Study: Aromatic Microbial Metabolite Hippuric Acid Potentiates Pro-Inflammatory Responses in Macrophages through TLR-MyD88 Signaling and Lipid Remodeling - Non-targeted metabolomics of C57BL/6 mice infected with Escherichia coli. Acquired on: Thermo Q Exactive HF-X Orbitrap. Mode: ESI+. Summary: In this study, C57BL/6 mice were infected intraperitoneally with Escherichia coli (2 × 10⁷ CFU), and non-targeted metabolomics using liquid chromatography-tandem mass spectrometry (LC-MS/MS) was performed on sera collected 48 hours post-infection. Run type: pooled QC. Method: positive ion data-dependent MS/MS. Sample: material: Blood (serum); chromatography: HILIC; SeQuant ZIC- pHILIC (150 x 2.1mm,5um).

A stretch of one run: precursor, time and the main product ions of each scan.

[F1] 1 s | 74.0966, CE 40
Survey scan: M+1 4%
Peak m/z,norm. int.
74.0602,2
74.0966,100

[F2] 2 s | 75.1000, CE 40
Peak m/z,norm. int.
54.0340,1
58.0290,4
75.1000,100

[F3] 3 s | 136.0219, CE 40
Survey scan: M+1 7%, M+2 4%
Peak m/z,norm. int.
109.0110,6
136.0219,100

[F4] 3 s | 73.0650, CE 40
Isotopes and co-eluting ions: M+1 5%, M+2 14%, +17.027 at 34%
Peak m/z,norm. int.
55.0546,8
73.0650,100

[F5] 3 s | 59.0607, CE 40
Peak m/z,norm. int.
59.0495,29
59.0607,100

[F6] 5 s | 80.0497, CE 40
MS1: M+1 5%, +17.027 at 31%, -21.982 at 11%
Peak m/z,norm. int.
53.0391,2
80.0497,100

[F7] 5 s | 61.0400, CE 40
Peak m/z,norm. int.
54.6939,2
61.0400,100

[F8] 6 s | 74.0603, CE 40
Peak m/z,norm. int.
74.0603,1
74.0966,100

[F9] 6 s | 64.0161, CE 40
Peak m/z,norm. int.
51.9574,100
58.1520,86

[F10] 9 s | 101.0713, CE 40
Peak m/z,norm. int.
55.0548,37
59.0609,100
72.8829,19
83.0159,23
101.0723,32

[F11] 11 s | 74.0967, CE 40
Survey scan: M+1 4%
Peak m/z,norm. int.
74.0602,2
74.0966,100

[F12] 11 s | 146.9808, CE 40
Peak m/z,norm. int.
64.9276,27
84.9474,27
91.0543,57
123.9647,73
130.0293,100
132.8514,26
135.9226,27

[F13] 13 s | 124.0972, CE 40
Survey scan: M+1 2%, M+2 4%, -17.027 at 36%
Peak m/z,norm. int.
83.0605,100
96.0810,65

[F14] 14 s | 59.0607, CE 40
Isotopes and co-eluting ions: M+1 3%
Peak m/z,norm. int.
59.0495,30
59.0607,100

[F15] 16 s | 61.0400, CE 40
Peak m/z,norm. int.
59.9782,2
61.0400,100

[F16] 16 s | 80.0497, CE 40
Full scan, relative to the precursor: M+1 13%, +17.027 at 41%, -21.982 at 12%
Peak m/z,norm. int.
53.0391,1
80.0497,100

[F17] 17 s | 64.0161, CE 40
Peak m/z,norm. int.
50.2533,92
50.2976,84
50.5532,92
50.5772,100
52.0395,82
52.9678,90
53.8228,95
54.1244,92
55.4689,97
56.2990,81
58.3866,85
58.9846,96
60.0392,93
60.3201,96
61.8822,87
61.9849,90

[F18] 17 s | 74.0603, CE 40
Peak m/z,norm. int.
74.0603,2
74.0966,100

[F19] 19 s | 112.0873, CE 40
Peak m/z,norm. int.
70.0653,100
95.0603,71
96.0809,44
112.0879,47

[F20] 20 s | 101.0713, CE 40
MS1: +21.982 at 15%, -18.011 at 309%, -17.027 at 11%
Peak m/z,norm. int.
55.0546,43
59.0607,100
65.0564,18
83.0494,20

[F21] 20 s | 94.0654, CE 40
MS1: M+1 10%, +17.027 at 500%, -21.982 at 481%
Peak m/z,norm. int.
57.0923,2
92.2270,2
94.0654,100

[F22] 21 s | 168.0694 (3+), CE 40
Peak m/z,norm. int.
89.0600,100
98.0603,5
107.0704,4
123.0112,8
133.0862,10
151.0970,57
168.0693,52

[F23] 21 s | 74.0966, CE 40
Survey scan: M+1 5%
Peak m/z,norm. int.
74.0602,3
74.0966,100

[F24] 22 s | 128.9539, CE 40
Peak m/z,norm. int.
51.0209,17
62.9818,17
69.0700,20
69.9431,16
128.9539,100

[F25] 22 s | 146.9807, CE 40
Peak m/z,norm. int.
91.0542,51
120.0449,47
123.9646,96
130.0293,100

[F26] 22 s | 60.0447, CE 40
Peak m/z,norm. int.
58.9765,4
60.0448,100
60.0557,19
60.0812,36

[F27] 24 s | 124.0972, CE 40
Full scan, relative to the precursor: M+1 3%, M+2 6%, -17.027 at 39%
Peak m/z,norm. int.
83.0605,100

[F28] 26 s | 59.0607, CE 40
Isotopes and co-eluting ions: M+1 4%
Peak m/z,norm. int.
53.0527,2
59.0607,100

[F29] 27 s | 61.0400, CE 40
Peak m/z,norm. int.
57.4995,2
61.0400,100

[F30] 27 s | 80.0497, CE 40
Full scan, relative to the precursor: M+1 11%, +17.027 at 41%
Peak m/z,norm. int.
53.0390,1
80.0497,100

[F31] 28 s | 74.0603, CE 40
Peak m/z,norm. int.
74.0602,2
74.0966,100

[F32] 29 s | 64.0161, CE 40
Peak m/z,norm. int.
53.8293,100
55.4898,97
55.9263,100

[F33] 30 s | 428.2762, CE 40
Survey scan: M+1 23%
Peak m/z,norm. int.
91.0578,93
104.9299,68
174.1439,77
359.0282,100

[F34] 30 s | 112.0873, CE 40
Peak m/z,norm. int.
70.0654,100
70.9859,22
95.0607,66
96.0811,36
112.0878,40

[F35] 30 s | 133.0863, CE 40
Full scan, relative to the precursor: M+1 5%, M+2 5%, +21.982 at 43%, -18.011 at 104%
Peak m/z,norm. int.
51.9009,57
51.9742,59
59.9423,48
91.0542,74
105.0701,100

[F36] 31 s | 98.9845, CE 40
Peak m/z,norm. int.
55.0182,3
71.0493,3
84.1144,3
98.9844,100

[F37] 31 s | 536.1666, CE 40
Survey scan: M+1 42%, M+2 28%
Peak m/z,norm. int.
73.0470,32
91.0571,22
149.0453,26
167.0557,28
225.0433,11
267.0008,7
281.0517,16
283.0315,10
299.0623,100
299.8393,6
300.3614,6
304.2031,7
304.2349,7
344.9774,22
359.0274,8
415.0379,18
422.6970,6
503.1098,14

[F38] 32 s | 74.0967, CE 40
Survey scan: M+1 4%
Peak m/z,norm. int.
74.0603,3
74.0966,100

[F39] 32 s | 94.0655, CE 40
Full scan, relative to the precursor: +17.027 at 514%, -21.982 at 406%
Peak m/z,norm. int.
53.2347,2
94.0654,100

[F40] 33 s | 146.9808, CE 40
Peak m/z,norm. int.
91.0547,28
123.9646,100
130.0292,56

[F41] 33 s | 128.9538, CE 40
Peak m/z,norm. int.
69.8954,12
128.9538,100

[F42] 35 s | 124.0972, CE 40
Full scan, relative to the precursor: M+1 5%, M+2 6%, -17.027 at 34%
Peak m/z,norm. int.
83.0604,100

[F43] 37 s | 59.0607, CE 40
Peak m/z,norm. int.
51.5016,2
55.2080,2
59.0607,100

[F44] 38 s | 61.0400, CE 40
Peak m/z,norm. int.
57.3827,2
61.0400,100

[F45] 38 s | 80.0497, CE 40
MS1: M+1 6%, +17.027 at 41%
Peak m/z,norm. int.
53.0391,2
80.0497,100

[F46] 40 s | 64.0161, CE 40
Peak m/z,norm. int.
50.0557,79
50.0936,90
52.7426,100
54.2607,78
55.3175,85
55.6242,84
55.9481,84
56.1899,90
56.6082,79
56.6132,79
57.3034,82
57.3264,95
58.1369,93
58.5287,78
58.6201,82
58.8271,88
61.9262,84
62.3034,87

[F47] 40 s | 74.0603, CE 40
Peak m/z,norm. int.
74.0602,3
74.0966,100

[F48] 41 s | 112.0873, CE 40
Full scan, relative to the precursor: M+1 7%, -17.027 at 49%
Peak m/z,norm. int.
70.0653,100
71.0685,26
95.0604,86
96.0812,37
112.0872,56

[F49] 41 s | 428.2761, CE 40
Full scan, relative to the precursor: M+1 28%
Peak m/z,norm. int.
57.7684,69
73.0471,68
93.0879,64
193.1348,100

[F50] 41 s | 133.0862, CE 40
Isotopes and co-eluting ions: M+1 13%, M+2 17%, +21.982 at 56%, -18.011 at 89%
Peak m/z,norm. int.
105.0699,100
106.0650,43

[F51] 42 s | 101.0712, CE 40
Peak m/z,norm. int.
55.0546,40
59.0607,100
69.0572,18
101.0720,35

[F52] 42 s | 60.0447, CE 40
Peak m/z,norm. int.
60.0447,100
60.0560,17
60.0811,37

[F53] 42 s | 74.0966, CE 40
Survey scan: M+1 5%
Peak m/z,norm. int.
74.0602,2
74.0966,100

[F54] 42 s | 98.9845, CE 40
Peak m/z,norm. int.
56.0500,3
82.0292,3
98.9844,100

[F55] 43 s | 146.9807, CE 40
Peak m/z,norm. int.
91.0545,33
94.9169,15
120.0444,18
123.9649,100
130.0292,52

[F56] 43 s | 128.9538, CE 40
Peak m/z,norm. int.
62.9822,12
69.0699,14
75.9284,11
128.9539,100

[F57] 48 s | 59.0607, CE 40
Peak m/z,norm. int.
59.0495,25
59.0607,100

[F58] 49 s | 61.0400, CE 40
Peak m/z,norm. int.
51.4902,2
52.7140,2
61.0400,100

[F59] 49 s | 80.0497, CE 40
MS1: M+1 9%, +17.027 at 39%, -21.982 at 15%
Peak m/z,norm. int.
53.0391,2
80.0497,100

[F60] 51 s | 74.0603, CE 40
Peak m/z,norm. int.
74.0603,3
74.0966,100

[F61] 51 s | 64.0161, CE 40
Peak m/z,norm. int.
50.1160,83
50.2167,97
50.9485,74
52.2832,84
52.6330,83
53.0871,100
53.1099,89
54.7139,93
54.8441,89
54.8659,79
55.0269,85
56.2916,81
59.5048,100
59.6315,82
60.2575,100
60.6490,88

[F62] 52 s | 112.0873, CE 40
Peak m/z,norm. int.
70.0653,100
95.0608,51
96.0811,37
110.0237,19
112.0879,39

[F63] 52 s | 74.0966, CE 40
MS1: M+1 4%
Peak m/z,norm. int.
74.0603,2
74.0966,100

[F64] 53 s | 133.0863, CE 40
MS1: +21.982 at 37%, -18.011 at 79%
Peak m/z,norm. int.
105.0700,100

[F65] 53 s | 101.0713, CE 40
Peak m/z,norm. int.
51.9501,20
55.0545,34
59.0607,100
61.9450,20
101.0717,23

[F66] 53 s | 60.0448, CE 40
Peak m/z,norm. int.
56.0314,4
60.0447,100

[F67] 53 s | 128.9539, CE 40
Peak m/z,norm. int.
62.9821,23
128.9540,100

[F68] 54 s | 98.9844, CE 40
Peak m/z,norm. int.
68.8928,3
81.0450,3
91.0467,3
98.9845,100

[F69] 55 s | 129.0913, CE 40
Peak m/z,norm. int.
62.9820,100
115.0891,55

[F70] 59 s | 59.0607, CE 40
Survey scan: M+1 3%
Peak m/z,norm. int.
51.4659,2
53.5625,2
59.0607,100

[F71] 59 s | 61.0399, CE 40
Peak m/z,norm. int.
58.0456,2
61.0399,100

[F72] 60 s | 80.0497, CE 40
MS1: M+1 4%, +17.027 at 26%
Peak m/z,norm. int.
53.0389,2
80.0496,100

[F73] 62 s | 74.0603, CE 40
Peak m/z,norm. int.
74.0602,3
74.0966,100

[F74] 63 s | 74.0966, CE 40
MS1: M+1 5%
Peak m/z,norm. int.
74.0604,3
74.0966,100
